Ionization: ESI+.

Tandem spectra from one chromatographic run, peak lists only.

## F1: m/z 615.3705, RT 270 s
m/z  rel_int
615.3703  100
613.3622  27
613.3236  57
612.3251  33
516.2821  9
457.2408  8
393.1879  9
259.1545  8
257.1725  9
245.1368  12
227.1272  11
215.1246  24
213.1141  8
201.1143  9
187.1338  10
171.1007  9
140.1170  8
133.0845  16

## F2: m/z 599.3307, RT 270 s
m/z  rel_int
599.3361  100
597.4100  8
597.3228  42
597.2543  9
596.8250  19
596.3319  32
583.3248  7
579.3536  8
508.2859  7
415.2339  7
289.1572  9
277.1617  8
245.1405  8
215.1280  37
197.0565  8
187.1197  10
101.0577  7
89.0580  8

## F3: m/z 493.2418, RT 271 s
m/z  rel_int
493.2421  100
491.3016  24
491.2590  29
491.1882  6
490.2826  10
473.2897  8
448.2286  7
249.1064  8
225.1073  8
191.1041  6
183.1040  6
177.1019  6
166.0560  6
149.0969  6
137.0943  6
135.0800  6
125.0965  11
123.0409  5

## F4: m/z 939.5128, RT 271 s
m/z  rel_int
939.5148  100
937.5728  7
937.5006  7
936.5351  4
935.5557  11
935.4949  3
518.2574  3
404.2642  3
313.2086  3
309.1748  3
303.1772  3
301.1623  3
294.2083  3
245.0717  4
215.1267  9
207.1105  3
175.0990  3
153.0926  3

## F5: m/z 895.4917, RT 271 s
m/z  rel_int
895.4897  100
893.4805  7
893.4155  4
892.5450  4
892.4445  6
891.5139  6
879.5320  6
591.0349  6
585.2875  4
563.2893  5
542.3554  4
419.2191  4
415.2011  6
331.0892  4
263.0763  4
251.1324  4
229.0792  4
197.1249  4

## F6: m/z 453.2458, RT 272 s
m/z  rel_int
453.2472  100
451.2652  38
450.2762  7
444.2628  8
435.7406  9
411.1983  9
338.1998  7
325.1523  7
289.0074  8
285.0216  7
279.2720  7
271.1678  8
239.1249  14
227.1243  7
221.1203  7
183.0985  11
161.0976  9
133.1027  10

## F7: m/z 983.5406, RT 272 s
m/z  rel_int
983.5374  100
981.5862  4
981.4914  4
980.5842  5
979.5938  6
979.5367  3
693.3772  2
657.2891  4
641.3184  3
573.3091  2
491.2369  2
227.1320  3
216.1387  2
215.1294  4
215.1063  2
166.9407  3
163.0764  2
131.0801  2

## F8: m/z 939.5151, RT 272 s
m/z  rel_int
939.5122  100
937.4979  11
936.5317  4
935.5772  6
935.5543  5
935.4973  3
906.5143  3
547.3639  4
547.2483  4
529.3686  5
453.2406  5
405.2303  4
347.2104  6
303.2549  4
297.0768  4
216.1337  6
215.1293  7
194.1670  4

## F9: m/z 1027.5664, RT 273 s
m/z  rel_int
1027.5646  100
1025.4796  2
1024.6156  2
1024.5398  3
1023.6046  10
1023.5374  3
1006.6060  2
840.4608  2
839.4598  2
596.3065  2
519.2754  2
517.2736  3
494.3099  2
467.2239  2
393.2574  2
332.1015  2
215.1270  10
203.0198  2

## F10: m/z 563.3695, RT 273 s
m/z  rel_int
563.3699  100
561.3364  48
561.2426  11
544.3184  7
525.2668  14
525.2395  8
505.3289  8
503.2927  8
401.2029  8
387.1995  12
373.1922  19
283.1729  9
237.1554  8
227.1263  11
215.1297  11
199.0985  8
189.1097  8
133.0990  8

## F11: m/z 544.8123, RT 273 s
m/z  rel_int
543.3118  100
527.2971  28
518.2839  20
507.3033  22
371.2243  18
313.1798  16
299.1471  19
277.0942  19
259.1587  20
245.1390  18
239.0916  30
233.0765  21
215.1282  75
197.1186  26
189.1149  46
163.1135  18
111.0768  26
97.1008  16

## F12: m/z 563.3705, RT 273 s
m/z  rel_int
563.3708  100
561.3383  44
543.2888  18
525.2728  13
503.3004  6
483.2591  6
464.2577  6
403.2062  6
401.2214  12
227.1331  17
215.1247  7
207.0945  7
183.1381  9
171.1027  8
157.0838  7
133.0832  10
125.0894  8
89.0621  10

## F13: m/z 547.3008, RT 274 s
m/z  rel_int
545.3167  64
544.7783  14
544.2804  48
530.3126  13
526.3001  12
511.3268  15
487.2342  13
332.1791  12
267.1610  16
237.1450  13
216.1299  20
215.1290  100
201.1560  13
201.1062  14
189.1127  20
177.1141  13
125.0938  16
89.0587  17

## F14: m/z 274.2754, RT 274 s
m/z  rel_int
274.2755  100
261.1219  7
257.0572  4
256.2592  7
255.2569  5
253.1161  4
250.1107  5
240.0845  4
239.0777  7
215.0401  5
204.1189  5
201.0843  7
189.0627  5
181.0416  5
176.0790  6
114.1006  5
99.0436  7

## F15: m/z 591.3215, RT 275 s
m/z  rel_int
591.3183  100
589.8134  5
589.3349  20
588.8139  9
588.3751  4
588.3076  20
572.3197  5
518.2881  3
475.2356  3
377.1973  3
227.1292  3
215.1279  44
177.1140  6
171.0999  7
145.0889  3
133.0862  8
125.0971  6
89.0584  5

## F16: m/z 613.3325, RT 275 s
m/z  rel_int
613.3264  100
611.8260  9
611.3367  28
611.3101  27
610.8269  10
610.3732  7
610.3212  22
593.8349  8
593.3408  10
517.2924  5
277.0981  7
216.1283  8
215.1270  38
171.1398  7
167.1092  6
153.0910  8
125.0952  8
79.0549  10

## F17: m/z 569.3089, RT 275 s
m/z  rel_int
569.3030  100
567.3111  24
567.2745  14
566.7946  10
566.3740  7
566.2971  12
479.2837  4
365.2112  5
229.1545  5
216.1315  11
215.1280  38
197.1133  6
189.1158  4
177.1125  8
133.0853  5
125.0960  7
99.0431  5
89.0615  10

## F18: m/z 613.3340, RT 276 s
m/z  rel_int
613.3307  100
611.3409  21
610.8309  16
610.3228  25
593.8326  4
593.3364  7
519.8062  4
506.2786  4
450.2086  4
227.1278  5
219.1354  4
215.1262  39
189.1149  5
171.1349  4
143.1057  4
133.0872  7
97.0998  4
89.0604  4

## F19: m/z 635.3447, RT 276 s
m/z  rel_int
635.3440  100
633.3585  19
633.3205  20
632.8436  19
632.3365  18
623.2992  5
615.3420  8
518.2757  5
463.2791  6
347.2071  6
259.1468  7
245.1133  5
227.1306  9
215.1259  44
189.1093  6
175.1456  5
171.1046  5
125.0911  5

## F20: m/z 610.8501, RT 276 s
m/z  rel_int
610.8425  29
609.3275  34
608.4024  11
608.3441  18
607.3278  18
593.3295  9
591.3638  11
351.2502  10
347.2065  10
328.2167  10
321.1689  12
283.1781  10
215.1258  100
199.1326  15
177.1105  22
125.0968  25
121.0780  9
89.0599  17

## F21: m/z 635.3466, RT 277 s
m/z  rel_int
635.3441  100
633.3676  28
632.8541  20
632.3287  26
615.8450  5
615.3748  5
615.3338  7
562.3076  5
373.2265  5
349.2022  4
347.1964  5
259.1542  4
216.1325  7
215.1275  38
189.1114  10
121.0791  4
101.0589  5
89.0618  4

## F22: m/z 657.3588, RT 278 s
m/z  rel_int
657.3543  100
655.3654  20
655.3280  22
655.2676  7
654.8761  15
654.3441  16
641.3776  6
637.8606  9
637.3612  8
479.2841  4
283.1707  6
227.1273  10
216.1316  7
215.1285  49
163.1090  4
133.0872  9
125.0962  5
89.0576  4

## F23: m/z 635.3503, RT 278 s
m/z  rel_int
635.3437  100
633.3636  25
633.3245  22
632.8412  17
632.3302  29
373.2165  8
347.2014  8
303.1829  10
259.1516  8
249.1467  8
229.1416  9
227.1264  8
216.1363  12
215.1268  85
199.1398  9
197.1159  10
189.1031  9
139.0779  7

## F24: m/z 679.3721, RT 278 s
m/z  rel_int
679.3702  100
677.3634  25
676.8809  14
676.3603  26
659.3898  4
347.2026  6
323.6804  6
301.0962  5
259.1630  5
231.1380  4
216.1290  9
215.1282  42
177.1628  4
151.1104  5
145.0858  11
133.0867  11
127.0784  6
89.0607  6

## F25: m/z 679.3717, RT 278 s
m/z  rel_int
679.3712  100
677.8654  9
677.3819  27
677.3038  10
676.8983  10
676.3509  22
668.3746  8
659.3839  5
574.3328  6
365.1986  5
347.2061  6
335.1895  5
259.1535  8
251.1323  5
216.1291  5
215.1258  52
133.0858  11
97.0995  5

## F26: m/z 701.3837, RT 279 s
m/z  rel_int
701.3834  100
699.8835  14
699.3965  42
699.3544  24
698.9392  16
698.9033  22
698.3783  28
643.4095  10
420.1949  9
367.1986  9
347.2052  11
259.1502  9
216.1342  13
215.1274  48
171.1363  11
125.0928  9
99.0436  11
87.0456  10

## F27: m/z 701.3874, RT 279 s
m/z  rel_int
701.3802  100
699.4103  19
699.3707  29
698.8903  19
698.3740  13
698.3276  10
692.3698  7
680.8602  9
493.2207  7
492.2663  7
303.1797  9
259.1548  8
216.1274  11
215.1268  63
171.1003  7
165.0923  8
133.0859  8
89.0562  8

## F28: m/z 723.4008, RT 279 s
m/z  rel_int
723.3968  100
721.8948  9
721.4106  26
720.9076  27
720.4279  16
720.3787  35
717.4240  11
704.4003  8
703.3840  9
405.2205  9
269.1454  12
258.1540  7
253.0733  7
215.1275  61
199.1355  8
184.0760  12
167.1091  9
121.0722  17

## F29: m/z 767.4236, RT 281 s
m/z  rel_int
767.4176  100
765.4465  64
765.3741  22
764.9475  35
764.4916  17
764.4355  41
764.3627  21
763.4259  18
729.4022  19
528.2484  16
434.2169  16
433.2442  28
377.2753  16
347.2065  22
215.1286  52
199.1309  43
171.1415  16
89.0598  20

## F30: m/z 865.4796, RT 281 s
m/z  rel_int
865.4778  100
863.4811  29
862.4843  23
862.3949  10
861.4542  22
649.3248  8
571.3106  7
461.2583  8
453.7519  7
442.1848  9
331.1031  9
245.1447  18
215.1272  8
185.1005  7
177.1113  7
173.0542  8
149.1349  8
135.0884  11

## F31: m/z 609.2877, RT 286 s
m/z  rel_int
609.2858  100
607.3301  18
606.3240  14
605.8262  7
590.3458  6
563.3171  6
445.2482  9
435.1971  8
423.1966  8
376.2140  5
363.1782  6
215.1325  7
211.0941  6
209.0765  6
207.0518  6
189.1251  12
89.0594  6
87.0482  8

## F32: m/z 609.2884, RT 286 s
m/z  rel_int
609.2888  100
607.3463  21
607.2988  41
606.3828  15
606.3459  16
605.8282  16
589.3515  8
588.3525  10
555.2984  10
435.2105  8
421.1852  10
393.2333  10
391.1710  9
291.1430  8
229.1483  8
215.1298  13
183.1115  9
157.0898  11

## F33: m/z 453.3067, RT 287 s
m/z  rel_int
451.3523  10
451.2644  35
450.3779  12
439.2295  9
435.2317  9
424.1821  9
405.0614  8
391.2106  10
375.2565  8
313.1302  15
305.2397  7
291.1968  9
288.2765  7
250.1579  11
207.1097  7
185.0789  8
175.1122  8
171.1374  100

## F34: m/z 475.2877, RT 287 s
m/z  rel_int
475.2877  100
473.3094  13
473.2665  5
472.5767  2
472.3633  2
317.1907  2
283.1756  2
264.1753  2
261.1080  2
199.1294  2
171.1079  5
167.1018  2
143.1036  2
133.0826  2
125.0165  2
95.0886  3
83.0841  2
79.0549  2

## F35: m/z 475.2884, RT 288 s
m/z  rel_int
475.2891  100
473.3755  4
473.3041  25
457.7482  4
439.2755  3
394.2243  3
371.2025  3
327.1937  4
319.1492  3
316.1881  3
279.2011  5
253.1421  3
238.0900  4
174.0543  3
172.1248  4
171.1375  5
148.0586  5
101.0635  5

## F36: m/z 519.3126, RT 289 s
m/z  rel_int
519.3137  100
517.7746  7
517.3260  30
517.2725  22
517.2185  6
516.3261  4
516.2919  5
504.2926  4
461.2887  4
375.2533  4
359.2323  7
311.1789  4
259.0689  4
217.1446  6
203.1086  4
199.1369  5
171.1347  4
109.0641  5

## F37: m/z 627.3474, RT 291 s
m/z  rel_int
627.3438  100
625.3782  35
625.3170  89
625.0290  14
624.3370  36
624.0328  85
563.3437  16
395.9644  18
337.1858  14
325.1440  14
245.9415  13
227.1271  15
215.1305  26
199.1362  30
189.1089  16
133.0835  13
89.0583  16
83.0835  15

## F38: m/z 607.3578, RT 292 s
m/z  rel_int
607.3644  100
605.8314  36
605.3965  51
605.3315  79
604.8667  15
604.8175  9
604.3285  27
470.8489  7
379.2793  8
323.2625  7
275.1996  8
243.1136  9
215.1320  14
197.1443  7
133.0860  11
130.1264  8
89.0610  7
83.0895  7

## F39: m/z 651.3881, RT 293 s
m/z  rel_int
651.3912  71
649.8618  70
649.3580  100
649.2661  13
648.4279  19
648.3505  36
647.8914  17
399.2318  14
383.2090  15
235.1248  14
229.1289  13
227.1232  19
215.1284  13
199.1374  18
193.0840  16
189.1142  19
135.1155  16
133.0865  26

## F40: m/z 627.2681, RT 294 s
m/z  rel_int
627.2700  100
625.3515  32
625.2622  13
625.0346  12
624.8341  12
624.3094  12
624.0310  60
457.1766  26
453.1776  25
439.1668  23
402.1523  13
293.2139  13
263.0800  19
245.0683  34
231.0563  12
227.1266  29
227.0599  22
199.1347  12

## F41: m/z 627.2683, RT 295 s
m/z  rel_int
627.2665  69
625.4462  13
625.3742  22
625.3208  96
624.3045  100
624.0378  82
623.2938  14
623.0294  24
471.1871  14
457.1770  20
453.1813  20
438.2120  14
437.2128  14
435.1988  17
245.0676  20
229.9174  13
167.1093  15
133.0863  21

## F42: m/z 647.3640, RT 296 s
m/z  rel_int
647.3682  55
645.4141  100
644.3975  18
644.3589  17
631.4155  15
609.3202  26
591.3257  20
459.2630  24
441.2550  14
423.2320  14
415.2336  31
401.2220  18
383.2084  26
227.1311  43
215.1310  14
213.1112  21
199.1364  16
189.1079  17

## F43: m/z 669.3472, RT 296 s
m/z  rel_int
669.3469  72
667.4041  27
667.3292  100
666.3635  32
665.8507  12
616.4501  10
575.8118  10
493.2422  10
423.1988  13
363.2059  10
341.2154  11
263.1632  10
251.1340  14
227.1264  23
215.1283  16
187.1437  12
159.1198  10
89.0567  16

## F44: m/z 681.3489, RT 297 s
m/z  rel_int
681.3452  100
679.4583  58
679.3866  32
679.3337  34
678.8674  14
678.3817  14
677.8887  9
495.2885  7
409.2232  7
375.2117  7
365.2245  7
335.2241  11
321.2368  8
259.1496  9
239.1593  7
215.1257  19
189.0920  7
87.0446  9

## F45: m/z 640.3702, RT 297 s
m/z  rel_int
640.3733  100
638.3391  50
637.3593  36
637.3151  44
636.8834  14
541.8041  16
480.2745  15
457.3066  14
453.1812  14
319.2435  14
277.2196  14
233.0715  15
229.1497  18
227.1281  36
215.1234  31
189.1157  14
139.0752  17
129.0957  14

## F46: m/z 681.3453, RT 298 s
m/z  rel_int
681.3447  90
679.4603  100
679.3480  37
678.8859  11
678.3727  56
677.8649  14
677.3660  15
667.3726  18
493.2345  12
483.3020  11
437.2160  11
283.1596  14
249.1891  14
227.1239  15
215.1270  31
211.0970  23
155.1078  15
149.1364  11

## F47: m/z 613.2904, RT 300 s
m/z  rel_int
613.2912  100
611.4046  9
611.3361  44
610.3556  12
610.3246  10
603.8317  8
429.2518  9
426.1897  12
425.1818  24
263.0772  13
245.0728  8
227.1233  13
217.0714  9
189.1138  10
177.1100  8
151.1118  10
125.0936  11
83.0842  8

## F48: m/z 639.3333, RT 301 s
m/z  rel_int
639.3349  100
637.3204  35
637.2768  12
636.8722  10
636.4446  23
636.3771  24
625.3439  10
541.2927  9
473.2433  10
455.2184  9
451.2324  11
437.1992  9
263.0798  9
231.1497  10
215.1261  12
183.1146  9
159.1044  9
125.0938  8

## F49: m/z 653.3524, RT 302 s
m/z  rel_int
653.3497  100
651.3603  23
650.3566  16
645.3629  7
535.2820  9
468.2698  7
467.2012  13
463.3021  7
421.2167  8
351.1900  8
335.2191  8
229.1415  7
227.1262  13
215.1253  12
184.0754  12
177.1100  8
161.0986  7
133.0876  10

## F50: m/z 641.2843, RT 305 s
m/z  rel_int
641.2849  100
639.4216  8
639.3463  25
639.2993  6
638.3130  11
625.3601  6
471.1880  15
469.2495  7
454.1801  10
453.1786  29
383.2177  5
263.0786  19
245.0695  29
227.1251  27
227.0540  9
215.1274  6
209.0510  6
133.0865  5

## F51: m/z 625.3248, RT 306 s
m/z  rel_int
625.3206  24
623.0312  25
622.0287  100
558.0184  5
540.0054  9
477.9893  3
475.9914  3
437.2183  4
393.9711  3
331.9526  3
245.9368  5

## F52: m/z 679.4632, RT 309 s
m/z  rel_int
679.4578  100
677.4490  25
677.4042  20
677.3187  10
676.8710  27
676.3732  28
675.8949  8
663.4008  8
663.3460  8
646.4294  7
454.2568  7
383.2225  7
251.0839  7
215.1246  18
211.1665  8
199.1306  7
184.0766  12
163.1132  8

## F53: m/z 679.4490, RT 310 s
m/z  rel_int
677.3961  100
676.8674  55
676.3878  71
675.8619  24
638.1618  19
347.2056  22
339.2399  14
335.2277  15
323.1857  15
271.1277  14
225.1445  14
215.1249  31
213.1163  15
210.1070  14
209.1564  16
184.0749  53
133.0861  25
124.9991  21

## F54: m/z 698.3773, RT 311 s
m/z  rel_int
698.3771  100
696.8638  16
696.3707  58
695.4279  24
695.3619  58
690.3702  17
679.4315  22
576.3223  13
525.2703  13
383.2473  17
383.1961  16
335.2152  13
301.0942  14
265.1640  16
227.1307  30
215.1286  65
199.1278  18
166.0981  14

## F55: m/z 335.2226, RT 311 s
m/z  rel_int
335.2184  100
333.2031  29
333.1640  6
318.1554  7
317.1989  9
316.2436  7
295.0175  6
271.1948  9
230.0471  7
227.0631  8
225.0645  7
219.0979  8
165.0919  6
165.0180  7
135.1238  7
123.1136  7
111.1178  6
107.0928  8

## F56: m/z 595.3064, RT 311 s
m/z  rel_int
593.3807  34
593.3244  100
592.3661  59
592.2802  25
576.2908  22
559.3986  23
465.2400  20
437.2130  51
432.2842  21
407.2290  28
385.2147  26
349.2061  21
327.1192  28
237.1488  19
227.1263  46
171.1500  21
109.1032  19
99.0432  26

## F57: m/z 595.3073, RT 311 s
m/z  rel_int
595.3127  100
593.3744  9
593.3309  25
592.8613  11
592.4261  5
592.3264  12
576.3745  5
575.3409  5
391.2026  4
338.2449  4
277.2118  4
215.1284  4
194.0888  4
191.1433  5
139.0774  4
133.0984  6
133.0834  6
124.0313  4

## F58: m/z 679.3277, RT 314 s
m/z  rel_int
679.3272  100
677.4497  40
677.4041  41
677.3647  44
676.8878  15
676.4015  36
675.8940  9
669.3709  9
437.2105  8
351.1746  8
227.1227  13
215.1211  25
199.1330  9
184.0719  23
175.0829  8
173.1155  9
167.1019  11
125.0944  10

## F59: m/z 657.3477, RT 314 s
m/z  rel_int
655.4050  21
655.3530  20
655.3154  23
654.8824  32
654.3610  38
639.3422  36
623.3371  14
621.3297  23
470.2453  20
469.2416  70
451.2307  19
416.2338  14
415.2319  49
397.2234  56
245.1429  25
227.1255  100
171.0987  25
125.0971  23

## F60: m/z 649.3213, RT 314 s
m/z  rel_int
649.3192  100
647.4452  7
647.3641  27
646.4031  13
633.3649  7
611.2740  5
583.3419  6
461.2156  5
336.1832  7
335.1614  5
249.1057  6
215.1274  6
199.1385  5
187.1329  7
177.1242  5
163.1118  5
125.0939  6
123.0757  6

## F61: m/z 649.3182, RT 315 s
m/z  rel_int
649.3222  100
647.4190  24
647.3699  29
646.4204  12
646.3498  27
646.0585  8
645.8816  8
463.1939  9
423.1951  9
336.1738  9
293.2079  7
249.1107  15
217.1141  8
215.1339  9
157.1217  7
125.0945  8
109.1009  8
101.0633  9

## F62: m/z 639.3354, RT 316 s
m/z  rel_int
639.3386  100
637.4293  10
637.3448  16
636.3911  13
636.3559  9
635.8790  6
558.3054  5
437.2087  8
437.1655  5
417.2794  5
313.1771  8
239.1465  5
227.1135  8
225.1082  7
213.1199  6
133.0864  10
125.0949  6
83.0854  6

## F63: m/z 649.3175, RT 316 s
m/z  rel_int
649.3154  100
647.4384  42
647.3752  32
647.3126  12
647.2676  11
646.8586  12
646.4118  35
646.3498  22
423.1832  10
271.1540  11
250.1582  11
249.1109  25
215.1312  16
197.1322  16
185.1192  13
177.1132  13
152.1185  11
149.0968  10

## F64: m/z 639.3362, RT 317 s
m/z  rel_int
639.3383  100
637.3483  14
637.3201  11
636.3832  21
635.3710  5
630.8588  5
555.2970  7
539.4266  5
455.2450  8
451.2869  5
295.2250  6
253.0962  5
225.1068  8
215.1261  9
172.1098  5
163.1140  6
133.0863  12
109.1037  6

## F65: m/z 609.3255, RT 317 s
m/z  rel_int
609.3229  100
607.3577  29
607.3021  27
606.8513  14
606.3842  17
606.3347  10
605.8500  7
594.3899  6
485.2005  6
427.3568  11
421.2167  6
419.2365  6
401.2313  14
260.1515  7
215.1316  7
209.1118  9
193.1254  8
117.0652  6

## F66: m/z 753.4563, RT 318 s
m/z  rel_int
751.4557  83
751.4186  100
750.4672  36
750.4175  63
749.9254  59
587.2325  23
411.2409  28
385.1723  19
335.2113  22
283.0234  18
263.1643  17
259.1731  18
240.1805  19
225.1089  19
201.1150  20
185.1182  24
184.0718  21
153.0902  28

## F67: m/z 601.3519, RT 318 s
m/z  rel_int
599.3671  100
598.3563  21
585.3125  15
565.3405  10
474.2668  11
460.2570  11
441.2425  16
415.2327  11
414.2562  10
413.2407  10
323.2592  10
295.2259  10
253.1396  10
227.1391  11
217.1490  11
203.1274  12
189.1123  12
125.0961  10

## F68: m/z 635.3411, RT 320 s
m/z  rel_int
635.3427  100
633.4348  16
633.3656  28
633.3316  17
632.8843  9
632.3484  20
631.3884  7
620.3894  7
579.3011  7
317.1564  7
253.1294  6
249.1072  19
229.1431  8
227.1263  8
189.1136  8
161.1313  7
151.1122  6
125.0974  7

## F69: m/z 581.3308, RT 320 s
m/z  rel_int
581.3273  100
579.3550  36
579.3103  22
578.3387  12
570.3548  7
561.3528  6
415.2299  6
393.2217  9
382.2039  6
367.2326  6
364.2242  5
288.1419  6
267.1577  9
215.1262  6
199.1329  10
199.1082  7
187.1519  7
165.1298  6

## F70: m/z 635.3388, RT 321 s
m/z  rel_int
635.3407  100
633.4540  7
633.4098  18
633.3630  24
633.3051  10
632.8557  7
632.4025  8
632.3588  11
479.2769  7
475.2347  7
332.1866  6
319.2243  12
317.1916  6
249.1081  9
239.1595  6
227.1266  7
199.1324  6
135.1164  6

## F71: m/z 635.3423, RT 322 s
m/z  rel_int
635.3390  100
633.3581  54
632.8607  9
632.3693  11
632.3414  14
598.3077  8
513.2982  8
477.7691  8
475.2423  10
467.2067  8
336.1832  7
335.2183  9
319.2159  10
287.1305  8
249.1053  8
189.1120  11
177.1105  11
133.0952  10

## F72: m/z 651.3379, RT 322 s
m/z  rel_int
651.3351  100
649.4321  29
649.3502  48
648.3967  24
634.3872  14
634.3451  13
631.9016  12
463.2376  25
437.2212  19
349.1999  12
337.2408  14
277.2138  12
265.1441  13
251.1539  13
215.1245  12
199.1343  27
157.1191  14
133.0842  19

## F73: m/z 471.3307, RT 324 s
m/z  rel_int
471.3292  100
469.3119  42
468.2934  8
453.3260  9
428.1775  8
423.1703  8
417.2547  7
405.1612  12
364.1218  7
262.1586  7
245.0747  7
223.1488  14
216.1831  6
215.1423  7
181.0430  7
167.1060  6
135.1144  9
119.0895  8

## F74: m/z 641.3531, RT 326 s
m/z  rel_int
641.3502  22
639.3728  15
639.3414  15
638.3648  32
625.3741  16
624.3495  21
623.3490  29
454.2475  14
453.2508  47
415.2308  18
397.2215  21
335.2170  15
326.2803  15
228.1285  16
227.1296  100
189.1104  14
133.0852  16
125.0945  28
